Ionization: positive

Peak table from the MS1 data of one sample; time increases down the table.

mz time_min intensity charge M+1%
141.956 10.98 5.5e1 - -
153.948 10.98 4.3e1 - -
186.959 11.04 7.2e1 - -
154.983 11.08 4.2e1 - -
141.961 11.09 5.6e1 - -
139.921 11.13 3.2e1 - -
186.954 11.16 5.4e1 - -
115.963 11.19 3.4e1 - -
110.016 11.25 5.9e1 - -
184.982 11.26 4.0e1 - -
154.988 11.27 3.6e1 - -
130.965 11.31 4.9e1 - -
186.957 11.31 6.9e1 - -
111.519 11.31 3.2e1 - -
141.957 11.33 4.9e1 - -
184.983 11.36 4.0e1 - -
115.963 11.37 3.4e1 - -
335.275 11.38 3.2e1 1 25
130.963 11.42 5.4e1 - -
128.950 11.46 4.4e1 - -
153.951 11.46 4.3e1 - -
149.951 11.49 9.6e1 - -
141.960 11.52 5.8e1 - -
186.958 11.56 7.3e1 - -
139.985 11.56 5.1e1 - -
139.988 11.57 4.9e1 - -
171.983 11.57 3.2e1 - -
141.956 11.60 4.4e1 - -
335.274 11.60 4.3e1 - -
141.920 11.67 3.4e1 - -
440.355 11.72 3.5e1 - -
141.959 11.73 4.2e1 - -
186.962 11.74 6.4e1 - -
115.965 11.74 3.7e1 - -
396.328 11.77 4.1e1 - -
484.373 11.79 7.9e1 - -
139.923 11.80 3.2e1 - -
141.956 11.81 5.0e1 - -
485.374 11.81 3.8e1 - -
467.345 11.82 3.3e1 - -
184.978 11.84 4.7e1 - -
101.069 11.86 3.7e1 - -
445.303 11.87 3.2e1 - -
410.337 11.88 4.2e1 - -
573.429 11.88 3.3e1 - -
616.452 11.89 4.3e1 - -
143.958 11.89 3.2e1 - -
498.390 11.90 3.9e1 - -
572.423 11.91 6.0e1 - -
396.323 11.91 5.7e1 - -
542.419 11.93 4.7e1 - -
529.406 11.95 3.8e1 - -
485.382 11.96 3.7e1 - -
190.976 11.97 3.4e1 - -
139.986 11.98 6.3e1 - -
154.983 11.98 3.3e1 - -
586.434 12.00 3.6e1 1 28
498.396 12.01 4.9e1 - -
184.981 12.02 4.9e1 - -
616.456 12.02 4.7e1 1 41
115.964 12.02 3.4e1 - -
186.959 12.03 4.9e1 - -
141.982 12.07 3.2e1 - -
586.440 12.08 3.5e1 1 31
542.415 12.09 5.0e1 - -
140.995 12.10 3.2e1 - -
379.295 12.11 5.5e1 - -
186.953 12.13 4.1e1 - -
498.387 12.15 5.9e1 - -
616.451 12.16 4.8e1 - -
182.951 12.16 3.6e1 - -
498.393 12.19 7.4e1 - -
445.303 12.19 3.4e1 - -
572.428 12.20 1.0e2 - -
468.371 12.21 3.1e1 - -
528.402 12.22 1.3e2 - -
158.959 12.22 7.8e1 1 20
171.983 12.22 3.6e1 - -
141.980 12.23 3.5e1 - -
467.353 12.23 3.2e1 - -
484.375 12.24 1.7e2 1 33
454.366 12.24 7.9e1 - -
529.405 12.24 4.5e1 1 28
130.963 12.24 4.1e1 - -
424.345 12.24 3.7e1 - -
467.346 12.24 3.5e1 - -
396.326 12.25 6.6e1 - -
141.956 12.25 3.9e1 - -
441.355 12.25 3.7e1 - -
139.923 12.25 3.4e1 - -
158.001 12.26 7.9e1 - -
423.321 12.27 4.9e1 - -
440.349 12.28 1.4e2 - -
379.294 12.28 6.0e1 - -
335.272 12.29 8.3e1 - -
441.347 12.29 4.6e1 - -
366.312 12.30 5.2e1 - -
396.321 12.31 6.0e1 - -
498.386 12.31 4.8e1 - -
140.994 12.31 3.1e1 - -
379.301 12.32 5.4e1 - -
498.396 12.34 4.5e1 - -
410.345 12.35 4.9e1 - -
485.372 12.35 3.3e1 - -
186.964 12.37 5.9e1 - -
468.373 12.37 3.3e1 - -
141.956 12.38 4.3e1 - -
143.957 12.38 4.3e1 - -
410.337 12.40 5.1e1 - -
139.924 12.42 3.9e1 - -
335.274 12.43 4.6e1 - -
600.462 12.44 3.8e1 - -
396.325 12.46 4.3e1 - -
440.350 12.47 6.4e1 1 29
512.402 12.47 4.1e1 - -
410.340 12.49 4.4e1 - -
468.372 12.49 3.4e1 1 35
205.080 12.50 3.2e1 - -
498.385 12.53 3.7e1 - -
182.955 12.54 5.9e1 - -
396.330 12.54 3.7e1 - -
366.313 12.54 3.3e1 - -
572.428 12.56 3.6e1 - -
484.381 12.57 7.1e1 - -
410.339 12.58 4.3e1 - -
121.957 12.58 4.2e1 - -
141.982 12.59 3.3e1 - -
512.400 12.62 4.2e1 - -
335.270 12.62 3.6e1 - -
158.962 12.63 6.5e1 - -
556.438 12.63 5.0e1 - -
379.293 12.65 3.5e1 - -
498.388 12.66 3.5e1 - -
149.951 12.67 1.1e2 - -
113.962 12.67 4.4e1 - -
143.962 12.67 4.0e1 - -
468.380 12.68 4.5e1 - -
528.396 12.69 5.5e1 1 46
158.960 12.70 6.9e1 - -
512.407 12.70 5.7e1 - -
186.959 12.72 5.0e1 - -
141.956 12.73 3.4e1 - -
380.319 12.73 3.2e1 - -
149.952 12.74 1.0e2 - -
205.082 12.74 4.2e1 - -
279.156 12.77 4.2e1 - -
572.427 12.77 3.6e1 - -
335.275 12.77 3.4e1 - -
149.020 12.78 1.4e2 1 14
556.427 12.78 5.0e1 - -
112.516 12.78 3.3e1 - -
182.954 12.79 6.4e1 - -
184.984 12.79 6.1e1 - -
528.401 12.80 5.5e1 - -
468.377 12.80 4.7e1 - -
182.957 12.82 6.9e1 - -
528.397 12.82 5.0e1 - -
454.364 12.82 4.0e1 - -
139.922 12.82 3.6e1 - -
154.974 12.84 3.6e1 - -
143.958 12.84 4.1e1 - -
410.338 12.84 3.9e1 - -
440.344 12.86 4.7e1 - -
396.333 12.86 4.5e1 - -
141.955 12.86 3.5e1 - -
158.962 12.87 6.0e1 - -
180.948 12.89 3.5e1 - -
151.949 12.90 6.9e1 - -
125.962 12.90 3.1e1 - -
182.961 12.93 6.2e1 - -
556.419 12.94 3.6e1 - -
141.982 12.95 4.5e1 - -
556.429 13.00 3.9e1 - -
139.923 13.01 4.1e1 - -
153.949 13.01 5.7e1 - -
139.986 13.02 8.8e1 - -
528.407 13.02 4.7e1 - -
410.339 13.02 4.4e1 - -
113.963 13.04 4.4e1 - -
484.380 13.05 5.6e1 - -
440.346 13.06 4.4e1 - -
468.372 13.07 5.0e1 - -
335.271 13.07 4.0e1 - -
143.958 13.08 5.1e1 - -
424.359 13.08 4.7e1 - -
153.946 13.11 6.3e1 - -
143.960 13.11 4.9e1 - -
154.966 13.11 3.6e1 - -
141.920 13.12 3.8e1 - -
410.351 13.13 4.2e1 - -
141.980 13.13 3.9e1 - -
165.982 13.13 3.3e1 - -
484.373 13.16 6.4e1 1 34
572.421 13.16 3.9e1 - -
556.417 13.17 3.6e1 - -
454.361 13.17 3.9e1 - -
614.477 13.18 4.2e1 - -
112.517 13.18 3.6e1 - -
141.983 13.19 4.6e1 - -
380.318 13.19 3.4e1 - -
